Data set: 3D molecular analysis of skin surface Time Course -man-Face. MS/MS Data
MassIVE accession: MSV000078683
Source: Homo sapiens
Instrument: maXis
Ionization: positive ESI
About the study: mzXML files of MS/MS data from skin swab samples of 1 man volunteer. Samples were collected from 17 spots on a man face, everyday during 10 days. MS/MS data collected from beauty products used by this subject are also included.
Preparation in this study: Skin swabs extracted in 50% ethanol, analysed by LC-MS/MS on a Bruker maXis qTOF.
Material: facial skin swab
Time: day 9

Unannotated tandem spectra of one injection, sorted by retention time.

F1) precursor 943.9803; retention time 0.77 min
strong (>30%): 943.9901
medium (5-30%): 306.1218 506.7488 929.7651 728.1021 922.7749 631.8074 545.6451 931.1068 729.2142

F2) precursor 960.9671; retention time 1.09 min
strong (>30%): 495.1135 513.8207 960.9778 490.9814 662.2621 342.0048 866.7708 657.9616 757.2596 633.4041

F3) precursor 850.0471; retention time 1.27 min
strong (>30%): 807.9993 253.1398 635.9815 597.6139 375.2123 736.9902 431.9542
medium (5-30%): 564.9391 279.9086 583.9862

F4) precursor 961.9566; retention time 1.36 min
strong (>30%): 959.9633 428.1944 961.9708 686.9564 592.2260
medium (5-30%): 822.8622 476.0977 711.0557 833.5559 780.8111

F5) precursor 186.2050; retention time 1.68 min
strong (>30%): 146.0571 156.9743 154.0505 167.9678
medium (5-30%): 114.9535

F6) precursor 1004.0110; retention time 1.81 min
strong (>30%): 943.9919 896.8705 933.3486
medium (5-30%): 184.1143 945.0085 619.5553 747.4550 724.8776 237.1003 623.0081

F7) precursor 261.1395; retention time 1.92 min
strong (>30%): 132.1015 261.1406 246.0931 178.9338 206.1331 169.1306 194.9420 249.0148 199.1213 225.0151

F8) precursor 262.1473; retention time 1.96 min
strong (>30%): 168.9336 120.0818 159.1010 244.1111 204.9516 195.9825 235.1337 199.0622 195.9546

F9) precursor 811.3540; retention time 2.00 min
strong (>30%): 782.3066 110.0831 465.2591 128.9553 423.2576 355.9692 258.1101 414.1676 544.0697 303.1099

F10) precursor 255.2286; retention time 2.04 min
strong (>30%): 219.2067 125.0958 252.9401 155.0327 106.0302 97.1004 193.1148 238.2260
medium (5-30%): 139.1082 234.9353

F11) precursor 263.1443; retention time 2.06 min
strong (>30%): 261.1304 166.0925 220.0566 120.0796 130.0606 132.0977
medium (5-30%): 205.0970 261.0956 244.1143 156.9593

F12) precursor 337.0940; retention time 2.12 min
strong (>30%): 323.2292 206.0557 319.1557 208.9946 293.1749 317.1570 197.1181 188.0646 335.1563 335.1818

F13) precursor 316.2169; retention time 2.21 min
strong (>30%): 270.1323 190.0816 106.0528 192.0569 223.0993 277.1448 255.9307 281.1018 115.0388 287.1471

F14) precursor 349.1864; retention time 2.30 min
strong (>30%): 185.0839 316.1512 227.1695 197.0119 347.2697 280.8781 347.2252 321.1749 171.0513 181.0885

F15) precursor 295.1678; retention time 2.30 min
strong (>30%): 257.2542 293.1773 119.0480 120.0796 79.8683 259.7273 220.2131 225.0148 143.0108 275.2593

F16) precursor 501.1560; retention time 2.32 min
strong (>30%): 501.1586 356.2806 283.1475 177.1065 257.1355 479.1631 498.2133 381.2151 139.1433
medium (5-30%): 229.0813

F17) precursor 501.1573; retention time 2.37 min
strong (>30%): 501.1615 413.2649 341.1035 256.2811 178.0163 194.0286 312.2881 319.1487 137.0757 230.0073

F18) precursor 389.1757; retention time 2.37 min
strong (>30%): 389.1755 208.1208 161.0880 201.1231 239.0872 339.0628 182.0783 215.1390 249.9734 329.0882

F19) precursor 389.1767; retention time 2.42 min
strong (>30%): 389.1770
medium (5-30%): 244.0676 193.1258 378.9648 352.0931 386.9022 247.0179 378.2019 158.9629 383.2114

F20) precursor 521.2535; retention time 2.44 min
strong (>30%): 521.2546 498.4878 480.9820 385.1621 498.5603 303.9906 506.8604 517.7666 232.1038
medium (5-30%): 247.1243

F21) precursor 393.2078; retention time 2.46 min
strong (>30%): 393.2114 213.0538 212.9580 283.1346 102.0574 216.1502 213.1584 279.1368 258.1196 279.1729

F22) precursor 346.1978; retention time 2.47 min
strong (>30%): 327.2072 334.0059 210.1067 197.1181 216.1064 182.0729 113.1107 166.0746 253.0921 211.0743

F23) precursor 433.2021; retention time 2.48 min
strong (>30%): 433.2020 300.1544 431.2434
medium (5-30%): 109.1434 220.1600 341.1366 286.1362 299.1759 185.1447 349.1007

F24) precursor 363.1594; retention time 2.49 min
strong (>30%): 363.1598
medium (5-30%): 212.9842 197.1237 343.1430 144.1102 294.0344 302.2165 324.1675 339.0811 343.0803

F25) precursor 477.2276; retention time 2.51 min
strong (>30%): 477.2321
medium (5-30%): 462.1862 429.2159 239.0965 303.9873 176.0990 371.1866 436.8739 474.3312 321.2251

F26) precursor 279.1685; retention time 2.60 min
strong (>30%): 120.0816 279.1665 277.1220 166.0846 221.0797 187.1544 232.1466 257.1010 146.1196 158.9607

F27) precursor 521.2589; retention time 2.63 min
strong (>30%): 521.2579 498.5016
medium (5-30%): 518.2724 518.2417 491.2064 279.1299 300.9102 480.2318 287.8897 365.0996

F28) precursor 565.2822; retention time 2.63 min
strong (>30%): 565.2810
medium (5-30%): 159.0760 365.1300 438.1270 562.6565 353.2147 285.1642 330.1869 351.0821 398.2716

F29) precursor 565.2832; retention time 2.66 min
strong (>30%): 565.2839 102.0595 556.5733
medium (5-30%): 539.4836 283.1483 260.0355 295.8358 345.9064 393.2152 455.2338

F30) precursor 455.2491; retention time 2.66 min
strong (>30%): 239.0842 362.7000 211.0021 408.9672 447.7821 452.1814 99.0439 217.1112 390.8508 453.1378

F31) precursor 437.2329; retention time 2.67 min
strong (>30%): 437.2353
medium (5-30%): 427.8937 269.1391 175.0021 327.2174 433.0099 225.0062 291.7968 239.0844 435.2891

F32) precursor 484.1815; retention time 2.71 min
strong (>30%): 481.2574 250.0809 453.7409 407.8938 481.9829 401.2046 239.0897 465.2298 451.9028 267.1577

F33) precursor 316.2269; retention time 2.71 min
strong (>30%): 301.1523 296.0930 160.0895 262.1552 203.1438 271.1150 157.1282 159.0185 158.0634 255.2375

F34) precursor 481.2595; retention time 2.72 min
strong (>30%): 481.2614 194.9337 262.2001
medium (5-30%): 422.7382 356.2062 131.0751 425.7595 242.0789 474.2540 136.0757

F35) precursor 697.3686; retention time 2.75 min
strong (>30%): 697.3625 535.1193 695.3358 419.1404 538.3378 371.1022 352.1083 195.1170
medium (5-30%): 130.0607 584.2267

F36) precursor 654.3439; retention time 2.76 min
strong (>30%): 473.9022 651.1383 586.3068 443.0817 267.0239 370.1290 305.1092 613.6297 263.1257 242.0477

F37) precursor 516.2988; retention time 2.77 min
strong (>30%): 516.2990 499.2766 514.7911 504.2472 333.1918 158.1110 500.2741 479.2465 207.0914 271.0163

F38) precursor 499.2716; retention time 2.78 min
strong (>30%): 499.2769 287.1540 480.7290 497.2566 371.0869 267.1150 349.1864 284.8416 122.1231 281.1519

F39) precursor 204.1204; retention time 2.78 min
strong (>30%): 158.1182 159.1172 131.0727 174.8783 133.0695 160.9794 150.0381
medium (5-30%): 188.0647 160.1119
weak (<5%): 159.0032

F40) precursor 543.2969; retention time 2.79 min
strong (>30%): 543.3010 169.1048 482.0305 345.0667 500.4822 241.0664 343.1027 498.4762 499.2764 327.1992

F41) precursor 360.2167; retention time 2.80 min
strong (>30%): 320.1133 213.1267 211.1178 318.2252 223.0875 358.2223 350.1877 303.2279 231.1157 337.0065

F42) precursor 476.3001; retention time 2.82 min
strong (>30%): 459.2824 408.7136 473.7418 474.7083 457.4318 225.0866 409.2086 471.2456 474.2661 220.2014

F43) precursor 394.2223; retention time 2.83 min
strong (>30%): 213.1556 280.1483 328.1105 392.1818 303.1827 136.0733 266.2016 279.1306 392.2384 351.0745

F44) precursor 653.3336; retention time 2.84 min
strong (>30%): 653.3416 643.6787
medium (5-30%): 554.2560 190.0076 123.9090 309.1062 622.3176 316.1761 321.0538 651.7224

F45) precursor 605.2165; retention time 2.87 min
strong (>30%): 587.3304 588.0619 605.2247 407.1136 362.1731 158.1209 442.0724 181.0886 460.9203 603.2315

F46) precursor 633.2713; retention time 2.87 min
strong (>30%): 565.2797 566.2754 593.1649 325.2361 279.1131 417.2313 239.0933 563.1046 589.2615
medium (5-30%): 587.2567

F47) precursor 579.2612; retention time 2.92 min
strong (>30%): 579.2617 521.2629 146.0112 122.0264 305.1197
medium (5-30%): 577.3104 561.7363 530.0623 426.2112 576.3304

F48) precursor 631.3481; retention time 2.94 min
strong (>30%): 631.3562 247.1870 629.2016 270.1324 230.2912 239.0904 481.2834 453.2655 617.5259 281.9635

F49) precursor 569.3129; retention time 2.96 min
strong (>30%): 569.3123
medium (5-30%): 566.2816 567.2911 567.5530 444.2596 333.1851 436.2957 333.0972 511.5402 188.0510

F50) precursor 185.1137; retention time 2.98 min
strong (>30%): 185.1147 183.0896 127.0929
medium (5-30%): 113.9633 183.0599 141.9608 87.0545 142.9704 86.0639

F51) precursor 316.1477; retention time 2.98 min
strong (>30%): 316.1493
medium (5-30%): 301.1562 314.1198 279.1432 260.0804 273.1733 252.1811 313.1259 132.0818 80.1016

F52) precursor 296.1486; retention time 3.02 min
strong (>30%): 296.1512 218.1182 237.2167 291.3410 150.8656 239.0859 239.2380 257.2502 214.9114 235.1642

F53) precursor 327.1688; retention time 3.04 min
strong (>30%): 305.1593 311.1295 306.1601 218.1240 267.2742 248.2582 287.1648 178.0827 230.1129 219.1187

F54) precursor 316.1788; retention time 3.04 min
strong (>30%): 305.1577 207.1514 197.1069 149.0644 159.0031 219.1157 299.1173 314.2114 216.1231 217.1087

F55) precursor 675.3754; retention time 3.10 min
strong (>30%): 675.3811
medium (5-30%): 393.2114 673.4752 511.6667 385.0960 111.0543 217.1142 265.1766 349.1847 139.0567

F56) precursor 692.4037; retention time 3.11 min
strong (>30%): 692.4041
medium (5-30%): 685.4542 689.1013 226.0911 675.3741 140.1855 683.4911 690.8422 514.1819 267.1736

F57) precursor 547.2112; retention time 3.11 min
strong (>30%): 547.2144 543.8008 515.8802 402.1416 509.4765 275.0880 324.8489 409.1606 537.3687 285.1206

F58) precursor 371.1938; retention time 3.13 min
strong (>30%): 348.1563 371.1893 121.0390 134.1069 252.1146 318.1539 188.0646 209.1495 368.7249 137.0944

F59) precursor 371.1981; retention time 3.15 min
strong (>30%): 348.1640 371.1992 259.1118 188.1001 111.0416 305.1645 233.0774 146.1121 181.0806 192.1480

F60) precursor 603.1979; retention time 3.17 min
strong (>30%): 603.2041
medium (5-30%): 546.0308 545.9564 600.9756 594.5330 267.1508 567.7967 282.7829 329.2003 601.2928

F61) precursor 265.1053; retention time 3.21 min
strong (>30%): 205.0871 173.0564 127.0501 113.8656 263.1333 117.0693 205.1293 231.2133 203.0726 155.9288

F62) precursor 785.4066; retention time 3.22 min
strong (>30%): 785.4146
weak (<5%): 250.9563 325.0139 627.1483 777.8488 734.3611 327.1127 781.4611 595.3680 164.9199

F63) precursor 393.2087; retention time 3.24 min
strong (>30%): 393.2135 196.0967 133.0925 349.1877 230.1116 210.1130 149.0271 208.1007 252.1254 284.9322

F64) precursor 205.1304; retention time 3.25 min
strong (>30%): 205.1271 189.0102 184.0279 196.1246 131.0863 145.0603
medium (5-30%): 114.8809

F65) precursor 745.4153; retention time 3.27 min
strong (>30%): 745.4146
medium (5-30%): 742.4158 741.3743 545.2867 549.1650 292.2182 252.1684 638.3574 287.0493 444.2260

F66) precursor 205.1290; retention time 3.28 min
strong (>30%): 205.1308 145.0004 139.0096 178.1176 134.1208 143.9979 104.9529
medium (5-30%): 125.9869

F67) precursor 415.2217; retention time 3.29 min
strong (>30%): 415.2217 208.0967 252.1257 230.1129 287.1461 135.9293 212.1049 349.1779 331.1638 413.2095

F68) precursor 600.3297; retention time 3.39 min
strong (>30%): 567.2972 567.7986 600.3314 597.2966 305.1602 575.7820 597.8044
medium (5-30%): 437.2281 525.2798 568.3080

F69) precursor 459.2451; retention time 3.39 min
strong (>30%): 274.1395 303.1445 111.0437 296.1429 457.2274 177.1172 415.2078 427.8514 384.2057 196.1079

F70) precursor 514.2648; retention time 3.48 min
strong (>30%): 514.2627
medium (5-30%): 511.8557 488.5976 429.8884 504.2831 435.1908 415.2055 488.9286 457.2958 488.1719

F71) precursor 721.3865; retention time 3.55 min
strong (>30%): 721.3934
medium (5-30%): 655.3550 710.9031 227.1759 274.1283 655.8452 401.0888 710.3934 719.4050 685.7828

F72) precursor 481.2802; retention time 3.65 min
strong (>30%): 159.0909 428.7168 157.0914 464.9198 459.2467 133.0855 297.1551 243.1543 296.1609 300.1647

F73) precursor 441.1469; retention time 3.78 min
strong (>30%): 438.4812 439.2636 438.2353 438.9859 359.0665 353.1099 319.0813 416.2198 173.0957 393.8628

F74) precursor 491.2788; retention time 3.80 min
strong (>30%): 491.2724 404.0752 363.1092 460.2496 182.0863 435.3066 311.0898 376.9720 449.2360 210.1528

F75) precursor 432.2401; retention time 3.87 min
strong (>30%): 432.2410 155.1073 347.8564 404.4199 413.2774 193.0431 311.2246
medium (5-30%): 108.0773 226.9569 296.9874

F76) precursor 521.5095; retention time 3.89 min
strong (>30%): 519.1786 308.1729 498.4764 188.9639 435.2159 237.1127 146.0762 507.4975 508.2420 480.9825

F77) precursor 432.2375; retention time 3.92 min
strong (>30%): 432.2413 370.1941
medium (5-30%): 105.0713 292.9672 131.0818 429.2076 233.0418 414.2285 194.1507 415.2702

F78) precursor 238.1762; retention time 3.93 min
strong (>30%): 135.1161 201.9255 219.1394 219.2072 170.0092
medium (5-30%): 175.2258 124.8724

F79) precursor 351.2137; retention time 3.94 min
strong (>30%): 351.2134
medium (5-30%): 165.1244 247.1399 155.8218 193.9232 223.0903 203.1065 317.2032 334.2133 334.7811

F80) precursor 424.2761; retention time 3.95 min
strong (>30%): 123.0420 130.0674 332.2368 124.0508 356.0405 95.0171 414.7672 363.2041 378.2523 422.2631

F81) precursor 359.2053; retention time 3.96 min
strong (>30%): 359.2036 309.1026 319.2106 171.0354 317.0826 356.2921 254.2205 340.2034 295.1924 299.1105

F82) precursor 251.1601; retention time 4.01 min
strong (>30%): 251.1616
medium (5-30%): 249.1493 239.1118 165.0298 185.1663 193.9760 217.1933
weak (<5%): 234.1551 177.0113 227.9923

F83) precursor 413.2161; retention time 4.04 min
strong (>30%): 413.2139 133.1016 411.0787 88.9475 393.3216 365.9554 225.1104 313.1433
medium (5-30%): 228.1215 411.2033

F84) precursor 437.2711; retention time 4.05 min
strong (>30%): 435.2340 151.1150 110.0664
medium (5-30%): 298.8008 110.1311 221.0734 319.1451 288.8933 298.8833 375.1272

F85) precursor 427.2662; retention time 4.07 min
strong (>30%): 427.2654 425.2818 419.9680 391.2444 383.2079 133.0626 213.0163 331.2510 103.9644 227.0558

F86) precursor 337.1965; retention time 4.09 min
strong (>30%): 301.2247 141.0565 178.0431 335.1822 297.9967 168.0737 249.1374 311.1851 280.2385 263.2067

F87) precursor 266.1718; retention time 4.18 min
strong (>30%): 266.1690
medium (5-30%): 236.0809 153.0542 163.1610 115.0773 207.1344 152.0365 109.0977 196.9674 241.1011

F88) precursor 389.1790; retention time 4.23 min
strong (>30%): 387.2395 389.1774 337.1049 111.0416 336.1774 304.8796 335.2074 371.2056 387.1842 258.2092

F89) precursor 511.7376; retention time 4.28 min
strong (>30%): 509.6109 508.7404 276.1319 435.1905 338.9198 509.2526 493.1401 110.0706 375.2005 287.1366

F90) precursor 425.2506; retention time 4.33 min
strong (>30%): 423.2234 425.2513 408.2108 211.1640 135.1207 328.1898 288.9239 352.1456 359.1230 301.1864

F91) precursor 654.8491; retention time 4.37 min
strong (>30%): 337.9191 339.9117 355.9693 337.9826 574.5590 298.1785 341.1551 300.8100 337.2048 83.0079

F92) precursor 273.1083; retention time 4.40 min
strong (>30%): 273.1071 154.1371 136.1291 199.0820 271.1999 96.9535
medium (5-30%): 109.1039 206.9340 229.9592 239.1305

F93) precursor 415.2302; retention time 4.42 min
strong (>30%): 415.2328 397.2472 227.1255 188.1248 413.2485 345.1665
medium (5-30%): 299.3069 125.0882 115.0538 377.1191

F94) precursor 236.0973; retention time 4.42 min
strong (>30%): 219.2072 198.1059 227.0647 87.9071 163.1508 123.0112 172.1412 136.0710 236.0992 209.0839

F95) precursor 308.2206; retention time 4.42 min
strong (>30%): 308.2211 149.0833 262.2235 136.0779 194.1202 99.0736 210.1213 195.1809 139.1153 185.0743

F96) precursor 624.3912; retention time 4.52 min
strong (>30%): 621.3397 457.1167 533.0583 131.0043 586.9861 165.0502 249.1493 192.1314 167.0687 292.3542

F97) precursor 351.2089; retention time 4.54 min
strong (>30%): 351.2110
medium (5-30%): 349.1975 239.1200 199.7958 216.9176 293.1954 333.1735 349.1342 144.0863 349.2396

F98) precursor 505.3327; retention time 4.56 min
strong (>30%): 505.3343
medium (5-30%): 180.0723 346.1729 250.1718 487.2267 330.8888 399.2370 412.8039 503.2304 418.2322

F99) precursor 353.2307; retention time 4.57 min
strong (>30%): 351.2087 288.9273 334.1770 271.1998 245.0731 165.0554 268.1895 220.2782 255.1640 342.6934

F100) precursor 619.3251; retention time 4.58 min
strong (>30%): 619.3321 457.2774
medium (5-30%): 617.7776 601.3704 167.9135 393.2228 512.8237 270.8818 305.1611 204.0550

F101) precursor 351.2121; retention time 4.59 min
strong (>30%): 351.2113 225.1342 105.0692 97.0670 164.0825 293.1476
medium (5-30%): 333.1806 335.2145 89.9718 281.0649

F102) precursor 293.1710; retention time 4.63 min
strong (>30%): 293.1705 123.0410 145.1037 114.8641 93.0644
medium (5-30%): 195.1479 233.1516 208.1442 236.1393 221.1242

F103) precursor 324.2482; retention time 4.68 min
strong (>30%): 324.2482
medium (5-30%): 160.1296 267.2579 322.2069 263.1968 322.2713 134.8734 285.2806 286.1028 259.1697

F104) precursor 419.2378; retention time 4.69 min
strong (>30%): 419.2403 245.0981 133.9895 239.1736 81.0055 179.0776 181.0459 331.2076 364.2369
medium (5-30%): 297.1039

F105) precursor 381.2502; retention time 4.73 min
strong (>30%): 381.2502 246.2932 197.0906 240.2246 379.2145
medium (5-30%): 323.2422 75.0467 181.0756 192.0876 143.1016

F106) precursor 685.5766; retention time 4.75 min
strong (>30%): 240.2352 685.5800 343.2936 366.2759
medium (5-30%): 197.1463 297.0355 323.2699 365.2695 354.2256 414.3545

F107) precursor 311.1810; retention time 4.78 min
strong (>30%): 311.1855 309.2021
medium (5-30%): 247.2184 179.0350 293.0831 123.0885 271.1183 309.1627 293.2093 143.1490

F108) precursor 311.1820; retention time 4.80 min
strong (>30%): 311.1814 309.2030 110.0434 217.1873 292.1909 299.1380 166.0874 149.0926 95.0908 199.0902

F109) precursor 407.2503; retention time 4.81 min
strong (>30%): 139.0542 405.2593 292.2045 105.0733 405.2156 364.1719 283.0941 350.1464 344.2240 243.0984

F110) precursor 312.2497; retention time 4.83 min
strong (>30%): 310.2732 277.2144 112.0190 126.9381 278.2227 119.0785 312.2540 111.0479 177.0828 211.1062

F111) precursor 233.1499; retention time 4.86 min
strong (>30%): 233.1501
medium (5-30%): 231.1347 189.0514 125.0794 217.9597 231.1619 150.0357 113.9400 216.1534 113.0664

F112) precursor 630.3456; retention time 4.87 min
strong (>30%): 630.3517
medium (5-30%): 441.2363 151.0222 594.3342 325.1719 339.9028 576.6508 221.1417 445.7798 534.7513

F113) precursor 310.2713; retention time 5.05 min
strong (>30%): 310.2687
medium (5-30%): 251.1571 132.9158 115.0390 265.2643 283.0576 123.0448 133.0995 283.7545 137.0619

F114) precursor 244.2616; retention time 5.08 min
strong (>30%): 244.2641
medium (5-30%): 186.9692 109.0998 187.0944 108.1000 151.1103 135.0514 137.0898 218.8067 149.1788

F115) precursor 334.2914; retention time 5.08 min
strong (>30%): 332.3124 334.2961 317.2885 316.2868 240.9220 154.0951 319.2876 97.0221 276.1056 283.1747

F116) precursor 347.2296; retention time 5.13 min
strong (>30%): 347.2296 345.1599
medium (5-30%): 280.1890 152.0123 300.0966 345.2035 309.6881 287.2087 330.2961 230.9264

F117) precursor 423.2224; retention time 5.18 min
strong (>30%): 423.2271 295.1964 207.0258 421.2951 412.2102
medium (5-30%): 338.2465 237.1435 420.1928 260.2155 279.1701

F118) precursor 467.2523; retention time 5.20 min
strong (>30%): 467.2554
medium (5-30%): 465.2709 398.0611 135.0792 268.1832 344.9264 132.9916 140.0466 354.0646 379.2289
